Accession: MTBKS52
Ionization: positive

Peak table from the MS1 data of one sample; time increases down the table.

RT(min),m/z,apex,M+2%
15.75,500.505,1.8e1,-
15.75,223.990,3.5e1,-
15.75,539.531,3.3e1,-
15.75,313.263,2.9e1,-
15.75,688.659,2.8e1,-
15.75,702.671,2.3e1,-
15.75,112.086,1.9e1,-
15.75,765.465,1.4e1,-
15.76,540.541,4.8e1,-
15.76,522.492,3.7e1,-
15.76,595.586,3.4e1,-
15.76,482.455,2.7e1,-
15.76,705.702,1.7e1,-
15.77,650.654,5.3e1,-
15.77,927.247,2.2e1,-
15.77,626.553,2.0e1,-
15.78,646.618,4.6e1,-
15.78,567.568,4.1e1,-
15.78,680.688,3.0e1,-
15.78,547.503,2.4e1,-
15.78,555.567,2.2e1,-
15.78,453.794,1.9e1,-
15.78,167.991,8.1e0,-
15.79,548.510,4.9e1,-
15.79,562.519,4.8e1,-
15.79,648.637,4.7e1,-
15.79,512.516,3.9e1,-
15.79,508.486,3.9e1,-
15.79,635.619,2.9e1,-
15.79,657.608,2.0e1,-
15.79,102.088,1.5e1,-
15.79,105.957,1.1e1,-
15.80,593.580,4.8e1,-
15.80,638.650,3.8e1,-
15.80,609.604,2.9e1,-
15.80,614.554,2.6e1,-
15.80,165.995,1.9e1,-
15.81,634.614,5.4e1,-
15.81,660.640,4.6e1,-
15.81,665.689,2.0e1,-
15.81,627.598,1.6e1,-
15.81,708.490,1.5e1,-
15.82,574.530,4.5e1,-
15.82,628.551,2.8e1,-
15.82,494.470,2.0e1,-
15.82,401.275,1.8e1,-
15.82,525.522,1.7e1,-
15.83,616.581,4.5e1,-
15.83,182.966,4.5e1,-
15.83,637.635,3.8e1,-
15.83,644.605,3.6e1,-
15.83,651.658,3.6e1,-
15.83,575.523,3.3e1,-
15.83,692.676,2.9e1,-
15.83,286.904,1.5e1,-
15.83,459.330,1.3e1,-
15.83,335.284,9.1e0,-
15.84,568.573,5.6e1,-
15.84,582.594,4.7e1,-
15.84,650.644,4.4e1,-
15.84,551.536,3.6e1,-
15.84,625.662,1.4e1,-
15.84,507.456,1.4e1,-
15.85,603.568,3.1e1,-
15.85,549.517,2.8e1,-
15.85,716.689,2.5e1,-
15.86,536.519,4.5e1,-
15.86,384.351,3.5e1,-
15.86,549.507,2.9e1,-
15.86,601.546,2.6e1,-
15.86,544.483,2.2e1,-
15.86,570.582,2.2e1,-
15.86,533.478,1.6e1,-
15.86,632.611,4.4e1,-
15.86,581.573,4.2e1,-
15.86,537.510,2.8e1,-
15.86,611.616,2.6e1,-
15.86,715.202,1.9e1,-
15.86,245.884,1.9e1,-
15.87,511.492,2.1e1,-
15.87,716.189,1.3e1,-
15.87,366.310,8.6e0,-
15.88,498.503,3.0e1,-
15.88,670.615,2.6e1,-
15.88,101.008,1.6e1,-
15.88,701.691,1.2e1,-
15.89,141.986,4.1e1,-
15.89,595.575,3.5e1,-
15.89,928.248,1.6e1,-
15.89,112.089,1.6e1,-
15.90,638.637,5.0e1,-
15.90,602.551,4.4e1,-
15.90,649.627,2.9e1,-
15.90,182.963,2.7e1,-
15.90,498.494,2.5e1,-
15.90,683.632,2.2e1,-
15.90,615.551,2.2e1,-
15.90,706.721,1.8e1,-
15.90,707.489,1.2e1,-
15.91,579.557,4.7e1,-
